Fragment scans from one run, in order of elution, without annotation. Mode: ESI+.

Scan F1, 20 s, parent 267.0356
50.983=0.07
73.047=0.97
75.027=0.07
91.058=1.00
224.213=0.08
224.235=0.08
227.022=0.14
229.002=0.43
247.012=0.09
252.983=0.29
265.019=0.20
267.035=0.22

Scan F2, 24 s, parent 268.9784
50.416=0.02
104.816=0.02
107.483=0.02
189.447=0.02
266.999=0.02
268.978=1.00

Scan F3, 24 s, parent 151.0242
67.055=0.22
81.070=0.39
81.945=0.18
95.086=0.55
105.071=0.24
109.065=0.29
109.102=0.26
117.966=0.24
123.080=0.32
133.065=0.17
140.042=0.19
151.024=1.00

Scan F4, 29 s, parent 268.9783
57.070=0.02
65.949=0.02
121.097=0.02
146.193=0.02
195.957=0.02
224.216=0.03
259.154=0.02
263.903=0.02
266.998=0.04
268.978=1.00

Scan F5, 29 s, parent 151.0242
50.992=0.17
67.055=0.29
73.048=0.16
80.945=0.18
81.071=0.38
95.049=0.19
95.086=0.46
105.050=0.15
105.070=0.22
107.086=0.15
109.065=0.18
117.967=0.29
123.081=0.18
137.071=0.17
140.983=0.16
151.024=1.00

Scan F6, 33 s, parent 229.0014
190.983=0.06
192.981=0.06
225.916=0.05
229.001=1.00

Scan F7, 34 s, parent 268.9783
71.091=0.01
73.048=0.02
183.934=0.02
254.962=0.02
266.999=0.02
268.978=1.00

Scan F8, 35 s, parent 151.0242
81.070=0.39
95.086=0.47
107.086=0.19
109.065=0.23
109.102=0.24
117.966=0.29
123.081=0.33
124.882=0.16
128.019=0.18
151.024=1.00

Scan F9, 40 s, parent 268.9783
182.067=0.01
224.227=0.02
254.961=0.02
266.997=0.02
268.978=1.00

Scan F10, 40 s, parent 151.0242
52.953=0.16
60.086=0.19
67.055=0.20
81.070=0.30
95.086=0.37
105.070=0.28
109.065=0.17
117.967=0.30
123.081=0.28
128.019=0.23
140.982=0.25
151.024=1.00

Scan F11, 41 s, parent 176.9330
59.050=0.86
107.086=0.25
121.101=0.32
131.086=0.38
149.023=0.40
159.117=0.34
169.034=0.24
171.996=0.56
176.933=1.00

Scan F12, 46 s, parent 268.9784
91.058=0.02
111.862=0.02
266.999=0.03
268.978=1.00

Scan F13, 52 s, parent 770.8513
90.977=0.61
158.964=0.60
226.951=1.00
294.938=0.03
362.926=0.10

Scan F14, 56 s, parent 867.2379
211.962=0.02
222.283=0.03
303.334=0.07
363.033=0.11
595.625=0.03
705.184=1.00
867.238=0.69

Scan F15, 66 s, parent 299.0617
75.953=0.05
152.031=0.07
184.891=0.05
214.007=0.07
266.999=0.06
281.051=0.10
282.997=0.07
283.031=0.19
285.028=0.11
299.062=1.00

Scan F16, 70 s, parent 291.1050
58.066=0.11
59.069=0.03
129.052=0.02
259.079=1.00
291.105=0.84

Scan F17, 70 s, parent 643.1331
119.011=0.13
129.016=0.68
131.017=0.03
138.055=0.03
153.819=0.02
173.878=0.02
185.042=0.22
199.022=0.21
203.052=0.05
305.048=1.00
361.023=0.05
361.074=0.74
467.098=0.06
537.105=0.10
563.728=0.02
643.127=0.04

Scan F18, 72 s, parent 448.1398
60.081=0.26
109.084=0.04
111.055=0.06
118.067=0.04
121.076=0.05
125.017=0.15
126.025=0.54
127.033=0.42
152.911=0.04
185.098=1.00
209.031=0.12
219.051=0.24
221.067=0.16
251.023=0.22
303.311=0.06
303.343=0.08
345.076=0.90
361.069=0.09
404.150=0.51

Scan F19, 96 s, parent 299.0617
102.132=0.05
283.030=0.17
285.027=0.12
299.062=1.00

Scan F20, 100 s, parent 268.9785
96.870=0.02
132.891=0.03
136.062=0.02
137.065=0.04
202.873=0.03
268.978=1.00

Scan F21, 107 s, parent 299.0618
114.052=0.05
168.030=0.06
281.051=0.06
283.030=0.20
285.027=0.09
299.062=1.00

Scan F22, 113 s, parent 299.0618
125.998=0.05
266.997=0.07
283.030=0.15
285.029=0.10
299.062=1.00

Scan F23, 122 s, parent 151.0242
73.048=0.37
77.060=0.14
81.070=0.18
91.058=0.46
95.086=0.19
98.984=0.23
100.024=0.19
109.065=0.26
109.102=0.22
123.081=0.18
128.020=0.18
133.065=0.13
151.024=1.00

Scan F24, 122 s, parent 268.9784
150.130=0.02
222.819=0.05
254.961=0.03
268.978=1.00

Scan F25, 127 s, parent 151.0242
67.055=0.20
73.048=0.38
91.058=0.48
95.086=0.40
98.984=0.34
109.065=0.30
116.096=0.18
117.966=0.23
123.081=0.22
128.019=0.26
142.080=0.17
151.025=1.00

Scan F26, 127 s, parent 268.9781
98.904=0.02
220.215=0.06
266.998=0.03
268.978=1.00

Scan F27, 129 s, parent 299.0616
73.048=0.06
86.004=0.05
136.062=0.11
140.001=0.18
158.013=0.17
186.006=0.08
203.822=0.05
204.018=0.19
271.096=0.10
272.077=0.05
283.029=0.19
285.027=0.15
299.062=1.00

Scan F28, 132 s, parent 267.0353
73.048=0.92
91.058=1.00
160.882=0.43
224.244=0.62

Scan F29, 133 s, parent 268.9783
73.980=0.02
76.584=0.02
95.791=0.02
191.723=0.02
224.228=0.03
268.978=1.00

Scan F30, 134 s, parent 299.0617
73.047=0.04
74.085=0.04
137.064=0.05
187.181=0.04
202.173=0.04
217.977=0.24
283.030=0.10
285.028=0.13
299.061=1.00

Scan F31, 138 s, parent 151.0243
65.944=0.19
73.047=0.27
81.070=0.32
91.057=0.45
93.037=0.38
95.086=0.46
98.875=0.24
105.070=0.33
109.065=0.43
116.966=0.25
117.966=0.45
151.024=1.00

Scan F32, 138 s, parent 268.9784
78.276=0.02
127.366=0.02
220.198=0.04
220.219=0.02
268.978=1.00

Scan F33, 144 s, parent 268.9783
57.903=0.02
125.128=0.02
220.220=0.03
266.999=0.03
268.978=1.00

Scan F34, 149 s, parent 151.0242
73.047=0.24
79.055=0.20
91.058=0.28
94.930=0.16
95.050=0.24
95.086=0.24
105.070=0.24
109.065=0.20
109.101=0.25
112.958=0.16
117.967=0.28
126.999=0.20
151.024=1.00

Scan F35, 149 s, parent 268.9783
73.048=0.03
220.205=0.03
220.225=0.04
266.998=0.04
268.978=1.00

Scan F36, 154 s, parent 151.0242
73.047=0.31
91.058=0.19
95.086=0.29
102.032=0.18
105.070=0.27
109.065=0.36
117.966=0.21
141.871=0.17
151.024=1.00

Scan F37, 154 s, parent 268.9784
59.592=0.03
61.474=0.02
79.364=0.03
79.519=0.02
111.233=0.02
127.425=0.02
138.925=0.02
148.609=0.02
166.540=0.02
172.357=0.02
236.623=0.02
267.000=0.04
268.978=1.00

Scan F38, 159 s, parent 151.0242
73.048=0.22
81.070=0.27
89.898=0.18
91.058=0.16
93.037=0.21
95.061=0.19
95.086=0.27
105.070=0.16
117.966=0.19
123.080=0.24
129.116=0.14
151.024=1.00

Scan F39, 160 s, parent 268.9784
55.950=0.02
103.127=0.02
224.234=0.04
236.784=0.02
268.978=1.00

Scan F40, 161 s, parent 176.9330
59.050=0.81
91.055=0.20
114.064=0.21
130.982=0.41
131.086=0.22
149.023=0.30
159.117=0.25
169.034=0.28
171.996=0.40
176.933=1.00

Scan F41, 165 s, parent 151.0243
73.047=0.19
77.024=0.18
91.058=0.29
95.086=0.30
98.985=0.19
109.101=0.20
117.967=0.23
128.019=0.27
151.024=1.00

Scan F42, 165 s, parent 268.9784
119.005=0.02
224.241=0.03
266.998=0.03
268.978=1.00

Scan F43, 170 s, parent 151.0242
55.061=0.19
64.045=0.19
81.070=0.35
91.058=0.22
95.050=0.19
95.085=0.41
105.070=0.28
109.101=0.20
117.967=0.23
128.019=0.26
151.024=1.00

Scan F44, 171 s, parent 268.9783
140.032=0.02
157.159=0.03
224.246=0.02
266.996=0.03
268.978=1.00

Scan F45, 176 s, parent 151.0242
71.050=0.20
81.071=0.29
91.015=0.19
95.086=0.45
100.025=0.22
109.065=0.27
109.102=0.29
117.966=0.33
123.081=0.29
151.025=1.00

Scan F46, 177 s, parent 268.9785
104.060=0.02
253.955=0.03
262.857=0.02
268.978=1.00

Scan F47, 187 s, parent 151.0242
81.070=0.24
91.058=0.21
95.086=0.45
109.065=0.39
116.967=0.22
128.020=0.23
133.102=0.21
151.024=1.00

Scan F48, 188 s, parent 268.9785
122.060=0.04
139.087=0.07
162.091=0.04
177.102=0.08
205.097=0.05
223.108=0.07
224.241=0.04
251.101=0.04
268.978=1.00

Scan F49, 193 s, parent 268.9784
51.005=0.02
52.593=0.02
73.714=0.02
266.999=0.03
268.978=1.00

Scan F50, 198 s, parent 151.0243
73.047=0.14
95.086=0.15
107.086=0.17
109.065=0.28
117.967=0.31
123.080=0.16
151.024=1.00

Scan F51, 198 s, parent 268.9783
123.954=0.03
138.069=0.02
220.215=0.08
266.999=0.04
268.978=1.00

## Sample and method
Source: Phormidium molle SAG 26.99
Mass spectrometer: Q Exactive HF
Preparation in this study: Supernatant SPE or methanol-water (4:1) cell pellet extraction; Kinetex C18 micro-flow column, positive ESI, data-dependent MS/MS on Q Exactive HF.
Method: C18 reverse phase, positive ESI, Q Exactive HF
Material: cell pellet
Extract: methanol-water (4:1)
Dataset: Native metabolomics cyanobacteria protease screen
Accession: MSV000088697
